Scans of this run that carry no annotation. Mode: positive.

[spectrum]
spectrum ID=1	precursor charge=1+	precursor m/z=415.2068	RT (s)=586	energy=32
mass/charge	RelativeIntensity
415.207	100.0
353.172	2.3
397.199	2.3
379.186	0.5

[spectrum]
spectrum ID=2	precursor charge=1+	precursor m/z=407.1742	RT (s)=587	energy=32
mass/charge	RelativeIntensity
389.151	100.0
371.135	56.9
345.115	40.0
363.126	22.2
353.122	14.2
327.102	13.4
337.135	9.5
265.075	6.4
393.213	6.3
319.115	6.0
72.937	5.9
375.210	5.9
331.118	5.8
213.038	5.6
239.058	5.5
345.202	4.9
351.105	4.9
225.027	4.6

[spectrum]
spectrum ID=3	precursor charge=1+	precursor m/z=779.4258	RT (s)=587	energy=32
mass/charge	RelativeIntensity
409.190	100.0
391.179	71.1
347.153	45.7
373.169	17.7
329.143	17.3
779.427	15.0
427.201	11.7
355.158	11.5
337.145	4.1
311.131	3.8
408.178	3.3
761.411	3.2
407.174	3.1

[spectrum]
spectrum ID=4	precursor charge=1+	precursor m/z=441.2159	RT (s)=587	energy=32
mass/charge	RelativeIntensity
409.190	100.0
391.179	57.6
347.153	26.4
329.142	14.4
427.201	12.7
373.167	10.4
355.158	9.8
311.133	4.2
337.147	3.1

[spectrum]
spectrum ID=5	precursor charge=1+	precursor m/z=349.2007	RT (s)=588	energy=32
mass/charge	RelativeIntensity
313.180	100.0
331.191	91.7
295.170	49.9
261.184	42.6
259.168	27.2
183.116	26.1
237.127	24.4
277.160	24.3
131.086	24.3
169.101	24.0
255.137	23.7
287.164	22.9
243.178	21.2
81.070	20.8
119.086	20.6
143.086	20.2
145.102	19.2
117.070	18.7

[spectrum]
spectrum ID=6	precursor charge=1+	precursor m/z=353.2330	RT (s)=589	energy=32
mass/charge	RelativeIntensity
300.206	100.0
318.214	92.3
274.144	70.0
282.191	40.0
81.070	39.6
295.154	35.9
172.120	29.7
170.109	29.3
99.080	26.7
189.056	24.5

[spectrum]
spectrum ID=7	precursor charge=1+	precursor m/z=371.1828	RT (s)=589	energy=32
mass/charge	RelativeIntensity
371.183	100.0
301.142	3.6

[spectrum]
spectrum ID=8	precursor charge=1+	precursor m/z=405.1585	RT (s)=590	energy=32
mass/charge	RelativeIntensity
373.198	100.0
335.111	61.4
387.142	54.5
317.095	31.7
303.156	22.3
369.130	15.9
353.106	11.6
265.069	5.9
239.052	5.4
261.074	5.3
221.045	5.2
259.058	5.0
361.108	4.9
183.030	4.9
185.009	3.6
277.072	3.5
247.064	3.4
91.053	3.1

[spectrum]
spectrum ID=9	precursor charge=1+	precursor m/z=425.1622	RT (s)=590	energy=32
mass/charge	RelativeIntensity
407.150	100.0
389.136	36.1
363.125	21.4
371.124	12.7
337.094	8.8
345.116	8.7
213.038	4.4
265.066	4.2
353.115	3.8
189.008	3.8
349.093	3.7

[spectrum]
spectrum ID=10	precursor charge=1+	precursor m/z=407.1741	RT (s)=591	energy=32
mass/charge	RelativeIntensity
389.154	100.0
337.135	57.6
371.141	38.4
319.123	34.5
345.135	19.0
363.126	17.9
375.211	14.4
267.090	9.8
353.131	6.5
265.074	5.5
241.073	4.6
55.935	4.6
335.120	4.2
277.056	4.2
223.065	4.2
355.141	4.1
331.117	3.9
72.937	3.8

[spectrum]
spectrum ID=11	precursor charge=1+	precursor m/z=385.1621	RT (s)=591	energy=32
mass/charge	RelativeIntensity
385.158	100.0
367.155	2.1
349.154	0.9
86.096	0.5

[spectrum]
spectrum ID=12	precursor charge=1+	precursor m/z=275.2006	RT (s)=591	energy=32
mass/charge	RelativeIntensity
275.203	100.0
147.117	25.2
133.102	19.8
119.086	17.1
105.070	13.8
91.054	13.5
159.117	10.8
161.133	9.6
145.101	8.6
81.070	7.8
131.086	7.6
121.101	7.6
95.086	7.2
93.070	6.2
257.202	5.8
67.054	5.0
107.085	4.9
239.184	4.8

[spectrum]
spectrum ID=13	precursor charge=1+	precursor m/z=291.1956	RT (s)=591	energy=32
mass/charge	RelativeIntensity
273.185	100.0
291.198	74.7
175.112	65.1
255.175	23.5
145.102	18.9
245.192	15.4
131.086	15.2
81.070	14.5
218.868	14.3
93.070	12.9
157.102	11.9
121.101	11.5
79.054	11.5
91.054	11.0
107.086	10.8
105.070	10.7
163.113	10.6
95.086	10.5

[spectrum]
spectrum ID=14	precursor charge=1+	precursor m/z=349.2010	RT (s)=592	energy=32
mass/charge	RelativeIntensity
313.179	100.0
331.191	93.9
295.170	48.9
299.200	38.0
261.186	37.6
317.211	35.7
119.086	32.0
131.086	28.5
145.101	27.1
81.070	24.7
255.135	24.6
159.116	23.4
259.171	23.2
157.101	23.1
171.117	22.9
287.161	22.3
285.186	22.1
183.117	21.9

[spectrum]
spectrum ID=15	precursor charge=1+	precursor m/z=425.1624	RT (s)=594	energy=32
mass/charge	RelativeIntensity
407.150	100.0
389.140	38.8
425.168	27.6
349.094	18.1
371.131	17.4
363.126	12.8
185.012	7.6
337.096	7.3
345.121	4.5
203.023	4.3
333.118	4.0
335.119	3.8
199.028	3.2
361.123	3.2
319.136	3.1
170.995	3.0

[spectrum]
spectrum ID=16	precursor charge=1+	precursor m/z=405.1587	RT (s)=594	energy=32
mass/charge	RelativeIntensity
373.199	100.0
387.140	43.0
335.111	42.3
303.157	25.4
317.096	24.5
369.131	10.7
353.104	7.5
265.074	4.4
361.113	4.3
261.080	3.4
329.089	3.3
239.059	3.2
349.120	3.1

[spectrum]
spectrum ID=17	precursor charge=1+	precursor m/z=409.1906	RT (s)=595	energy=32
mass/charge	RelativeIntensity
392.182	100.0
374.173	41.5
356.162	12.7
348.154	12.3
268.093	10.3
330.143	8.7
267.092	6.9
286.107	6.6
322.186	6.3
242.077	5.0
285.101	4.8
304.164	4.7
241.075	4.4
346.175	3.8
243.091	3.7
224.067	3.7
225.079	3.1
250.080	3.0

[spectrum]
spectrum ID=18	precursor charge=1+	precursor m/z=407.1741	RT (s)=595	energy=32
mass/charge	RelativeIntensity
389.142	100.0
371.131	61.5
345.114	33.3
363.125	30.9
319.134	25.3
337.140	19.2
361.105	9.4
277.051	8.8
303.068	8.8
233.026	8.7
327.104	7.7
72.937	7.6
55.935	7.5
375.210	7.4
353.123	7.2
279.080	6.5
315.108	5.1
278.054	4.9

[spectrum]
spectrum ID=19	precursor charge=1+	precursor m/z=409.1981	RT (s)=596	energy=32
mass/charge	RelativeIntensity
391.179	100.0
373.169	42.4
267.091	17.5
355.159	14.1
223.064	12.1
347.152	11.3
329.139	10.1
249.080	9.0
285.102	8.1
303.160	7.8
225.080	7.8
241.075	7.1
321.180	6.8
243.092	4.3
207.070	3.4
170.995	3.2
345.178	3.2

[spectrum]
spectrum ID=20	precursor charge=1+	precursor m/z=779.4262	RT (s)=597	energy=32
mass/charge	RelativeIntensity
409.190	100.0
391.179	18.4
373.169	9.6
267.091	3.4

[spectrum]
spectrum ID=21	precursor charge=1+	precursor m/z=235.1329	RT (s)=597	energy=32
mass/charge	RelativeIntensity
235.130	100.0
189.128	46.5
217.122	41.6
137.060	36.5
171.117	30.9
121.065	27.1
93.070	22.4
133.065	22.0
107.049	19.8
199.112	18.4
107.085	15.1
147.080	13.7
81.070	13.5
109.065	13.4
207.141	13.3
105.070	13.1
121.101	12.8
91.054	12.1

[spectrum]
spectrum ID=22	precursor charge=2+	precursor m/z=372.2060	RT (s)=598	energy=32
mass/charge	RelativeIntensity
391.179	100.0
299.200	16.2
409.189	14.9
392.183	14.8
317.212	13.0
121.101	9.1
263.201	6.0
81.070	5.3
95.086	4.7
107.085	4.4
374.172	4.1
93.071	4.0
159.118	4.0
145.102	3.7
131.087	3.5
281.192	3.2
79.055	3.1
201.130	3.0

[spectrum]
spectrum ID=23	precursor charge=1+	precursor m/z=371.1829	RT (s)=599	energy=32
mass/charge	RelativeIntensity
371.186	100.0
353.179	2.4
301.144	2.1
357.190	0.7

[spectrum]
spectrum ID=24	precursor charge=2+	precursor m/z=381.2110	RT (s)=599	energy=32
mass/charge	RelativeIntensity
391.179	100.0
409.190	38.4
373.167	23.1
299.200	22.1
281.195	19.8
317.207	17.2
392.178	16.7
363.196	13.2
121.102	9.3
379.195	9.2
177.056	8.9
280.192	8.0
81.070	7.3
263.198	7.1
93.070	6.1
410.192	5.2
95.086	5.2
273.185	5.1

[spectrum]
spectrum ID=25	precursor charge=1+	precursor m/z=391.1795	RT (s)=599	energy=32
mass/charge	RelativeIntensity
373.199	100.0
377.192	33.3
303.162	13.6
149.024	9.3

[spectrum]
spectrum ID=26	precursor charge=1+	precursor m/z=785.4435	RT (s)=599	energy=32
mass/charge	RelativeIntensity
415.207	100.0
413.189	96.5
397.201	53.3
412.205	41.5
394.197	36.7
411.201	35.4
395.182	31.3
393.194	26.9
417.216	20.4
349.170	19.9
350.174	14.7
379.182	14.1
331.160	10.1
377.177	9.3
332.159	9.1
376.188	8.1
430.213	5.6
351.167	5.5

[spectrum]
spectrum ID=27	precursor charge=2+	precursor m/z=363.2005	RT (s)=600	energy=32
mass/charge	RelativeIntensity
345.119	100.0
391.182	76.8
331.160	45.1
373.169	38.1
121.102	25.5
299.200	18.7
343.110	17.0
93.071	16.9
291.197	16.6
381.198	16.2
361.114	15.4
81.070	14.4
263.195	12.5
409.192	12.4
319.100	12.1
321.084	11.9
131.086	11.7
346.132	10.9

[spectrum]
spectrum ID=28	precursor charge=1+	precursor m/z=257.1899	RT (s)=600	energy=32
mass/charge	RelativeIntensity
159.117	100.0
145.102	64.5
131.086	60.8
157.101	60.0
239.183	56.5
143.085	35.1
183.117	34.0
199.148	32.3
197.133	27.9
171.117	23.8
169.101	21.8
242.930	20.9
155.086	20.4
117.070	19.4
129.070	16.9
81.070	15.5
95.086	15.3
159.082	15.3

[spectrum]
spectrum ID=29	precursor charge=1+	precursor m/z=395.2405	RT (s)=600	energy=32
mass/charge	RelativeIntensity
395.241	100.0
377.230	14.5

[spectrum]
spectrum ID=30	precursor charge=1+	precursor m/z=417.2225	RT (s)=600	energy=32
mass/charge	RelativeIntensity
417.223	100.0
355.188	2.0
399.217	2.0
373.203	0.6

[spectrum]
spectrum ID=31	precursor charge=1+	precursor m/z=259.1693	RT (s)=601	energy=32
mass/charge	RelativeIntensity
131.086	100.0
145.101	49.9
143.086	31.6
117.070	18.7
223.149	18.3
157.102	17.4
129.070	14.4
105.070	14.4
159.117	13.6
91.054	12.8
241.152	12.2
119.086	10.7
133.102	10.1
147.117	9.1
245.046	8.6
171.116	8.3
147.081	8.3
95.086	8.1

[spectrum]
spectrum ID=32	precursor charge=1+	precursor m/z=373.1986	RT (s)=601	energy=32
mass/charge	RelativeIntensity
373.203	100.0
355.201	6.3
303.159	5.0
353.116	1.6
327.140	0.8
261.055	0.8
215.051	0.6
311.199	0.6
303.097	0.5
305.100	0.5
307.112	0.5

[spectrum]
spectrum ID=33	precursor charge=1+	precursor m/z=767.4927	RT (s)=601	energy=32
mass/charge	RelativeIntensity
395.240	100.0
377.228	7.1

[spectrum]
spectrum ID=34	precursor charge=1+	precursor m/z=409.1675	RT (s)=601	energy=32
mass/charge	RelativeIntensity
391.165	100.0
373.150	69.3
347.133	39.3
365.140	20.2
355.138	19.4
329.122	14.1
353.122	10.0
395.228	8.3
267.090	8.0
337.139	5.3
215.052	5.0
305.093	5.0
307.113	5.0
279.083	4.4
371.129	4.2
241.070	4.2
261.059	4.2
281.092	4.1

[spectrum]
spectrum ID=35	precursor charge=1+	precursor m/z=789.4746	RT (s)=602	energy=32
mass/charge	RelativeIntensity
417.223	100.0
302.808	7.8
110.071	5.7
307.137	5.0

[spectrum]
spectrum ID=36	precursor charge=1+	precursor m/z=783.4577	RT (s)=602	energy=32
mass/charge	RelativeIntensity
411.203	100.0
393.195	80.2
349.171	42.6
375.181	20.8
331.157	16.4
429.213	14.6
357.171	13.3
376.000	5.6
563.991	5.3
273.327	5.2
412.213	5.2
129.103	5.0

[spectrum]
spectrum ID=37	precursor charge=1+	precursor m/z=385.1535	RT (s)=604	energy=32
mass/charge	RelativeIntensity
339.148	100.0
303.127	70.8
295.122	60.1
321.136	58.1
357.158	45.2
277.111	42.6
313.132	21.4
285.116	17.6
56.965	10.1
235.102	8.5
259.097	7.9
291.129	7.1
273.116	6.4
243.107	6.1
367.193	5.5
283.134	5.3
261.117	4.8
353.168	4.7

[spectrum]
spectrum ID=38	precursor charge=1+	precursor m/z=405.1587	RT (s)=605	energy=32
mass/charge	RelativeIntensity
373.199	100.0
303.157	22.0
387.140	18.8
335.109	18.0
317.092	11.0
269.084	3.7
353.106	3.4
361.115	3.1
341.108	3.0

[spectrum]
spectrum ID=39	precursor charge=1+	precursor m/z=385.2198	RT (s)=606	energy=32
mass/charge	RelativeIntensity
385.220	100.0
339.146	14.7
303.128	9.6
321.137	9.1
295.122	8.2
357.158	6.0
277.111	5.7
313.133	2.8
285.118	2.6
56.965	1.9
259.102	1.7
235.100	1.5
367.200	1.3
273.116	1.2
261.117	1.0
353.161	1.0
243.105	0.9
300.003	0.7

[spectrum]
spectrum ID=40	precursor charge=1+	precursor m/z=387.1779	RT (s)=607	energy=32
mass/charge	RelativeIntensity
387.178	100.0
369.167	7.0

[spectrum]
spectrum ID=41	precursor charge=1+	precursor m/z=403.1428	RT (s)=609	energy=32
mass/charge	RelativeIntensity
385.127	100.0
371.183	82.8
301.140	18.0
357.207	12.8
341.146	9.1
367.106	8.8
339.196	8.2
359.153	6.2
289.074	5.7
367.198	5.6
227.099	5.1
389.158	4.4
283.132	4.0
321.182	4.0
349.189	3.8
333.091	3.6
81.070	3.4
275.055	3.4

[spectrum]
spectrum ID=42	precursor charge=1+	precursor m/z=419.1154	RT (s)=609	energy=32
mass/charge	RelativeIntensity
401.231	100.0
401.108	26.2
387.147	15.9
383.093	13.7
357.200	9.1
369.139	8.5
54.925	3.9

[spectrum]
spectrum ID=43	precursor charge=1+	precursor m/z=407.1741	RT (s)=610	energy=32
mass/charge	RelativeIntensity
389.147	100.0
371.133	49.7
337.134	34.6
319.126	26.2
331.100	15.2
345.131	15.0
375.213	14.6
363.126	11.2
349.108	11.0
277.052	8.7
305.082	8.3
315.101	6.8
267.086	6.2
72.937	5.9
241.068	5.6
333.105	5.6
265.068	5.4
313.087	5.1

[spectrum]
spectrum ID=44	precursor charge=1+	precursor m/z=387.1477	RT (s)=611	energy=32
mass/charge	RelativeIntensity
369.137	100.0
317.108	27.9
299.092	18.0
265.075	11.1
56.965	8.8
247.065	6.2
373.170	5.5
351.129	5.1
299.207	4.3
237.078	4.1
197.050	3.8
185.973	3.6
333.107	3.4
86.946	3.1

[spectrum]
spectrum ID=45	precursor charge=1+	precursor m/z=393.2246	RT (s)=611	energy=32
mass/charge	RelativeIntensity
393.225	100.0
375.215	2.5

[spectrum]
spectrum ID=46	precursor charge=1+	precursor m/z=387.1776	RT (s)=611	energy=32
mass/charge	RelativeIntensity
369.136	100.0
317.104	32.3
299.097	18.5
265.075	9.8
329.105	5.7
56.965	5.4
373.167	5.3
185.049	5.2
247.068	5.1
335.117	4.7
197.049	4.3
165.023	3.9
259.063	3.6
167.040	3.4
277.077	3.4
193.019	3.3
183.035	3.2
315.096	3.2

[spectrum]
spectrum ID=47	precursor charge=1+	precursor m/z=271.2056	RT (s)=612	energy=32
mass/charge	RelativeIntensity
159.117	100.0
145.102	70.8
131.086	68.7
253.204	63.6
173.132	59.9
201.128	52.0
171.117	47.5
157.102	36.0
183.117	34.8
197.133	34.8
81.070	34.4
95.086	34.0
117.070	33.7
143.086	33.0
169.101	31.3
105.070	29.9
173.096	29.8
155.086	29.4

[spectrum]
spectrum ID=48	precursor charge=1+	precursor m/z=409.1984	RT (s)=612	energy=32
mass/charge	RelativeIntensity
391.179	100.0
373.168	38.5
333.137	15.0
303.164	13.6
315.127	11.7
355.158	11.4
223.065	10.9
267.091	9.9
317.103	9.3
241.075	8.5
225.081	7.7
321.174	7.4
347.147	7.1
243.092	6.9
285.103	5.3
249.081	5.0
335.118	4.6
293.107	4.1

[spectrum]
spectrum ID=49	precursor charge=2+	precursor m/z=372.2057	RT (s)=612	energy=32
mass/charge	RelativeIntensity
354.175	100.0
391.180	16.0
284.134	13.7
93.038	12.1

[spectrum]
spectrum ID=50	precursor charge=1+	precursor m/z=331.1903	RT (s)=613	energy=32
mass/charge	RelativeIntensity
313.180	100.0
331.193	54.5
295.170	21.2
159.081	19.6
237.127	16.0
171.081	13.3
277.160	11.0
187.112	10.6
229.121	9.8
219.115	9.6
157.102	9.4
199.111	9.4
143.086	9.2
173.096	8.1
255.138	7.8
195.117	7.6
217.125	7.3
129.070	7.1

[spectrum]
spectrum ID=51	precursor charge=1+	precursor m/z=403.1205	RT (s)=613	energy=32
mass/charge	RelativeIntensity
371.182	100.0
385.109	30.5
301.140	22.7
315.068	13.4
333.087	8.8
353.167	5.6
371.288	5.3
277.052	5.1
389.159	4.7
345.080	4.3
219.011	3.2
204.996	3.2
339.204	3.1
367.103	3.0
208.994	3.0

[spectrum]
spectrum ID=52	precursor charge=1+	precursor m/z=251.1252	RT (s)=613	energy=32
mass/charge	RelativeIntensity
251.126	100.0
206.981	45.2
188.970	30.1
218.978	27.7
236.993	26.9
173.012	13.1
98.985	12.3
205.125	11.7
161.013	9.2
84.960	8.5
192.963	7.9
233.160	7.4
204.965	7.3
169.102	6.3
174.951	5.9
148.977	5.7
191.026	5.1
137.858	5.1

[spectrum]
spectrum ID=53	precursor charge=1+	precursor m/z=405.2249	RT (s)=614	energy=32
mass/charge	RelativeIntensity
405.231	100.0
373.198	43.3
303.157	10.1
387.123	8.3
335.108	8.0
317.095	4.5
369.134	3.7
387.230	3.0
388.134	2.8
277.056	2.2
353.109	1.7
318.130	1.4
265.078	1.4
333.094	1.3

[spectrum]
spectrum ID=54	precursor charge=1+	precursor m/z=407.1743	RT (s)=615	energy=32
mass/charge	RelativeIntensity
389.147	100.0
371.134	44.4
337.135	42.6
319.123	29.7
276.070	18.3
375.215	16.0
345.133	15.1
277.052	13.4
331.101	11.4
193.031	8.7
349.103	8.0
322.069	7.4
315.098	6.7
363.123	6.2
267.086	6.1
335.107	5.7
355.135	5.5
72.937	5.2

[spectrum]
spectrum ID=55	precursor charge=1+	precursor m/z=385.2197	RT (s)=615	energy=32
mass/charge	RelativeIntensity
385.219	100.0
353.176	15.3
283.128	3.9
335.098	1.8
371.118	1.2
325.170	1.1
132.011	1.1
123.042	1.0
204.996	0.8
159.082	0.7

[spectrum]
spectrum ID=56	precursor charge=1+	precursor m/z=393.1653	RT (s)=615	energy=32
mass/charge	RelativeIntensity
375.215	100.0

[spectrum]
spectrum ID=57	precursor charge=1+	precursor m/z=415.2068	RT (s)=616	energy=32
mass/charge	RelativeIntensity
415.207	100.0
397.198	74.3
379.185	14.3
299.124	3.9
387.149	3.3
302.793	2.9

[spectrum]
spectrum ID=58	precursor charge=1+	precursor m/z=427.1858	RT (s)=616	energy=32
mass/charge	RelativeIntensity
427.187	100.0
409.147	41.6
395.128	22.8
351.111	15.4
335.135	14.0
407.135	11.8
391.218	9.0
337.130	8.2
189.007	7.5
185.014	7.3
339.153	7.1
245.064	6.8
239.061	5.6
377.135	5.2
418.821	4.6

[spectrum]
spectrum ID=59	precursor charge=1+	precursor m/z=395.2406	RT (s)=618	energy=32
mass/charge	RelativeIntensity
395.238	100.0
377.159	11.6
375.176	5.4
393.183	2.9
279.098	2.3
303.188	2.1
355.186	1.8
172.049	1.6
116.993	1.4
357.170	1.3
83.049	0.7

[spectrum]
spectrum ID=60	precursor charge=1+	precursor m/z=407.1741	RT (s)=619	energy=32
mass/charge	RelativeIntensity
389.160	100.0
337.132	59.1
319.120	36.6
371.149	29.2
291.040	25.6
345.135	24.9
375.212	19.0
185.012	18.9
203.021	12.1
273.075	9.5
189.004	9.5
363.139	9.3
321.093	8.8
267.086	7.9
307.168	7.7
174.990	7.0
335.107	6.7
355.138	6.6

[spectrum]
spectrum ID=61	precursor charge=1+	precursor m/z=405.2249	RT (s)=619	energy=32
mass/charge	RelativeIntensity
373.197	100.0
387.124	60.6
289.051	36.3
307.062	24.9
303.157	20.8
335.102	18.8
263.036	17.9
281.046	12.9
369.120	9.9
72.937	9.3
317.091	8.4
275.119	4.9
388.139	4.8
353.114	4.6
217.035	3.8
180.995	3.7
213.038	3.4
355.180	3.2

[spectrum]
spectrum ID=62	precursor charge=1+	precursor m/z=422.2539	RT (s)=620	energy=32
mass/charge	RelativeIntensity
422.257	100.0
390.167	17.8
292.093	13.1
274.084	9.6
322.164	8.0
291.088	7.8
196.098	6.9
372.161	6.6
273.082	5.0
376.253	3.7
182.082	3.6
404.261	3.1
392.245	2.8
195.090	2.5
404.150	2.3
107.073	2.2
408.184	2.1
334.107	2.1

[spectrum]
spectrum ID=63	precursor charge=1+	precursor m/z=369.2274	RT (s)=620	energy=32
mass/charge	RelativeIntensity
369.224	100.0
297.188	67.0
115.075	64.3
95.086	63.7
333.205	54.8
81.070	52.9
271.172	48.8
161.132	46.9
69.070	45.6
147.118	44.9
135.117	39.3
105.071	38.3
171.116	29.1
93.070	28.4
131.087	28.4
183.117	26.9
121.099	26.6
315.200	25.1

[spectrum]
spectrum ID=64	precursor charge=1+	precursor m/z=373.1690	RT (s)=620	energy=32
mass/charge	RelativeIntensity
355.185	100.0

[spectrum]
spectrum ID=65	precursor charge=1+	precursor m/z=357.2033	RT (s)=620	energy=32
mass/charge	RelativeIntensity
339.217	100.0
202.873	28.5
241.143	23.1
119.912	22.7
303.227	20.8
220.882	20.5

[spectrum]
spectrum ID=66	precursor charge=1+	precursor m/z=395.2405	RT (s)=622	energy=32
mass/charge	RelativeIntensity
377.166	100.0
377.240	59.7
116.992	22.2
279.098	20.4
355.188	18.5
172.048	16.0
375.173	12.6
265.078	7.6
323.096	6.7
82.886	5.2

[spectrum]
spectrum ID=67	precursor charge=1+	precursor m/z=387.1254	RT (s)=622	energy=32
mass/charge	RelativeIntensity
387.124	100.0
369.115	16.7
373.187	11.0
204.995	10.3
315.104	6.7
271.082	6.7
220.988	6.5
267.044	5.7
269.063	5.0
355.177	4.5
202.978	4.4
55.935	4.1
72.937	3.9
145.065	3.6
345.077	3.5
277.052	3.5
291.070	3.4
159.081	3.3

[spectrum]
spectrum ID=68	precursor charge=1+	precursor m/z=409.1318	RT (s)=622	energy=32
mass/charge	RelativeIntensity
377.180	100.0
391.117	91.8
395.143	91.5
187.006	39.4
337.113	34.8
323.095	33.5
305.085	32.1
359.115	29.2
205.017	28.7
389.103	18.8
175.007	18.6
308.181	17.7
239.037	15.9
225.020	15.5
309.081	15.4
235.047	15.1
132.996	14.8
191.001	14.8

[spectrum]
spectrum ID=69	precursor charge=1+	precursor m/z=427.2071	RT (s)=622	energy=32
mass/charge	RelativeIntensity
427.210	100.0
395.157	88.3
409.148	36.1
377.163	28.9
359.108	16.0
413.144	9.1
341.101	7.5
289.062	4.3
333.098	3.5
335.121	3.4
323.094	3.3
355.100	3.3
355.185	3.0

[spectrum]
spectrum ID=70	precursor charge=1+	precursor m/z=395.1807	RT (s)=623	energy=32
mass/charge	RelativeIntensity
395.180	100.0
377.170	13.8
355.187	2.4
172.047	1.2
116.993	0.8
279.098	0.8
77.969	0.7

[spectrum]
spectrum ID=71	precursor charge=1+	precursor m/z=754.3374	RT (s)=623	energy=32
mass/charge	RelativeIntensity
386.121	100.0
387.125	64.9
404.136	36.4
55.935	13.1
718.318	13.1
368.112	11.9
262.034	10.0
342.091	9.2
388.134	8.7
385.128	8.7
332.109	8.4
330.092	7.6
405.136	7.3
72.937	5.3
275.035	4.4
280.047	4.3
369.115	4.3
260.059	4.0

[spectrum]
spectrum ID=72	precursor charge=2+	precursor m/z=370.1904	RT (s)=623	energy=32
mass/charge	RelativeIntensity
389.163	100.0
297.186	46.3
353.144	42.1
315.197	36.2
372.159	28.6
213.129	26.2
334.170	20.4
390.165	14.2
279.174	14.1
333.206	10.1
313.145	10.1
81.070	9.6
298.192	9.1
145.065	8.6
107.085	8.5
171.081	8.4
185.097	8.3
195.118	7.7

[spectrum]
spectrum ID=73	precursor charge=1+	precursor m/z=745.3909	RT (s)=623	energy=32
mass/charge	RelativeIntensity
395.182	100.0
377.173	13.7
689.364	4.4

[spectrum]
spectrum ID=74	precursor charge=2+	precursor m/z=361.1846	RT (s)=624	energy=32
mass/charge	RelativeIntensity
371.153	100.0
389.162	28.9
297.185	23.8
353.143	20.2
372.157	15.8
315.194	15.0
213.127	14.8
334.166	10.5
163.112	8.8
279.175	6.2
171.081	6.1
329.102	5.7
107.085	5.6
390.167	5.1
313.145	4.5
273.148	4.3
81.070	4.2
145.101	4.1

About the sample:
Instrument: Thermo Q Exactive HF-X Orbitrap
Sample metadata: run type: pooled QC; chromatography: Reversed phase; Acquity UPLC HSS T3 C18 (100 x 2.1mm, 1.8um); material: Seminal plasma
Title: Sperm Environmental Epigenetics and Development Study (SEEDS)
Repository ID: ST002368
